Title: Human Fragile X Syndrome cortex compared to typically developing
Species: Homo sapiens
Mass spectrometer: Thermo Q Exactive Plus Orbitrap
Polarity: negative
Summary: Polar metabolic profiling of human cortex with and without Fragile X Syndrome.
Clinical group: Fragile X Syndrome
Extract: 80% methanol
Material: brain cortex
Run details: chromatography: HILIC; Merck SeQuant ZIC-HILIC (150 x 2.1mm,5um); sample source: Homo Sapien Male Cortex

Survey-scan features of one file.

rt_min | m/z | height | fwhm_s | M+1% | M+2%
3.21 | 151.050 | 7.2e5 | 22 | 9 | -
3.26 | 106.040 | 2.9e6 | 6 | 6 | 1
3.26 | 89.023 | 2.4e6 | 7 | - | -
3.26 | 117.055 | 1.4e6 | 35 | - | -
3.26 | 107.035 | 1.1e6 | 6 | 3 | -
3.26 | 132.056 | 6.4e5 | 6 | - | -
3.26 | 109.040 | 5.1e5 | 7 | - | -
3.26 | 145.051 | 4.6e5 | 6 | - | -
3.28 | 102.055 | 4.4e5 | 12 | 4 | -
3.33 | 94.979 | 1.1e6 | 59 | - | -
3.38 | 230.013 | 9.1e6 | 20 | 8 | 4
3.40 | 76.969 | 4.1e5 | 7 | - | -
3.40 | 109.040 | 4.1e5 | 17 | - | -
3.42 | 150.055 | 5.5e5 | 25 | 8 | -
3.45 | 166.053 | 8.4e5 | 36 | - | -
3.45 | 157.122 | 8.3e5 | 185 | - | -
3.47 | 89.023 | 2.3e6 | 17 | - | -
3.47 | 132.056 | 4.9e5 | 7 | - | -
3.62 | 106.040 | 2.0e6 | 9 | - | -
3.62 | 76.969 | 4.1e5 | 16 | - | -
3.71 | 111.019 | 6.8e5 | 7 | - | -
3.79 | 106.040 | 1.6e6 | 23 | - | -
3.79 | 177.022 | 1.2e6 | 28 | 8 | 5
3.88 | 76.969 | 3.9e5 | 7 | - | -
3.93 | 192.033 | 4.4e5 | 33 | - | -
3.96 | 94.979 | 1.0e6 | 14 | - | -
3.96 | 102.055 | 4.3e5 | 23 | - | -
3.96 | 76.969 | 3.9e5 | 7 | - | -
3.98 | 111.019 | 4.1e6 | 19 | 5 | 1
3.98 | 246.008 | 1.3e6 | 17 | 9 | 5
4.00 | 89.023 | 2.4e6 | 12 | - | -
4.00 | 88.039 | 4.5e5 | 61 | - | -
4.05 | 212.002 | 1.7e6 | 17 | 9 | 5
4.05 | 187.108 | 4.4e5 | 56 | - | -
4.13 | 134.046 | 1.2e6 | 46 | 7 | -
4.13 | 94.979 | 1.1e6 | 12 | - | -
4.15 | 88.039 | 4.2e5 | 4 | - | -
4.17 | 106.040 | 1.0e6 | 7 | - | -
4.20 | 102.055 | 4.1e5 | 7 | - | -
4.22 | 88.039 | 4.2e5 | 7 | - | -
4.27 | 107.035 | 8.9e5 | 10 | - | -
4.27 | 109.039 | 4.6e5 | 12 | 6 | -
4.29 | 106.040 | 2.4e6 | 7 | 6 | -
4.29 | 103.039 | 2.3e6 | 30 | 5 | 8
4.29 | 217.119 | 6.4e5 | 43 | - | -
4.29 | 83.024 | 4.7e5 | 12 | - | -
4.39 | 132.011 | 2.2e6 | 26 | - | -
4.39 | 189.033 | 1.9e6 | 32 | 8 | -
4.44 | 155.045 | 7.3e5 | 32 | - | -
4.44 | 110.975 | 4.6e5 | 7 | - | -
4.44 | 182.027 | 4.2e5 | 59 | - | -
4.44 | 270.044 | 4.7e5 | 22 | - | -
4.46 | 89.023 | 2.3e6 | 7 | - | -
4.49 | 88.039 | 6.3e5 | 16 | - | -
4.53 | 437.214 | 5.0e5 | 32 | - | -
4.53 | 195.033 | 4.8e5 | 26 | 8 | 5
4.53 | 76.969 | 4.4e5 | 16 | - | -
4.56 | 166.053 | 8.5e5 | 78 | - | -
4.61 | 93.033 | 1.4e6 | 202 | - | -
4.63 | 218.103 | 1.4e7 | 42 | 10 | 1
4.65 | 110.975 | 8.5e5 | 17 | - | -
4.65 | 142.050 | 5.2e5 | 10 | - | -
4.65 | 175.072 | 4.5e5 | 20 | - | -
4.68 | 112.050 | 1.3e7 | 14 | 4 | -
4.68 | 88.039 | 7.6e5 | 30 | 4 | -
4.70 | 188.056 | 2.0e6 | 33 | - | -
4.70 | 102.055 | 4.1e5 | 4 | - | -
4.77 | 462.174 | 8.4e5 | 16 | 21 | 4
4.77 | 130.050 | 5.5e5 | 24 | - | -
4.82 | 76.969 | 4.4e5 | 34 | - | -
4.84 | 89.023 | 3.0e6 | 24 | - | -
4.84 | 130.050 | 6.0e5 | 14 | 6 | -
4.87 | 164.071 | 1.0e7 | 20 | 10 | -
4.87 | 166.017 | 1.9e6 | 24 | 4 | 5
4.87 | 142.050 | 6.9e5 | 17 | - | -
4.87 | 147.044 | 5.3e5 | 20 | 10 | -
4.87 | 102.055 | 5.2e5 | 68 | - | -
4.89 | 111.019 | 5.4e6 | 23 | - | -
4.92 | 495.118 | 6.0e5 | 19 | - | -
4.94 | 106.040 | 3.1e6 | 10 | 6 | -
4.94 | 181.050 | 1.5e6 | 20 | 9 | -
4.94 | 107.035 | 1.1e6 | 10 | - | -
4.94 | 408.142 | 1.0e6 | 13 | - | -
4.94 | 132.056 | 7.3e5 | 10 | 8 | -
4.94 | 190.071 | 5.0e5 | 30 | 10 | -
4.94 | 145.051 | 4.8e5 | 10 | - | -
4.94 | 83.024 | 4.3e5 | 13 | - | -
4.94 | 306.058 | 4.2e5 | 21 | 11 | -
4.94 | 243.062 | 1.8e6 | 20 | 11 | 2
4.96 | 89.023 | 1.2e7 | 6 | - | -
4.96 | 94.979 | 1.1e6 | 37 | - | -
4.96 | 245.078 | 7.8e5 | 20 | 11 | 2
4.96 | 279.039 | 6.4e5 | 16 | - | -
4.96 | 82.953 | 6.3e5 | 17 | - | -
4.96 | 425.121 | 3.9e5 | 16 | 20 | 5
4.99 | 103.039 | 1.7e6 | 19 | - | -
5.01 | 196.028 | 5.4e5 | 23 | - | -
5.04 | 89.023 | 4.9e7 | 6 | - | -
5.04 | 178.017 | 1.5e6 | 23 | 7 | 5
5.04 | 341.080 | 9.3e5 | 13 | - | -
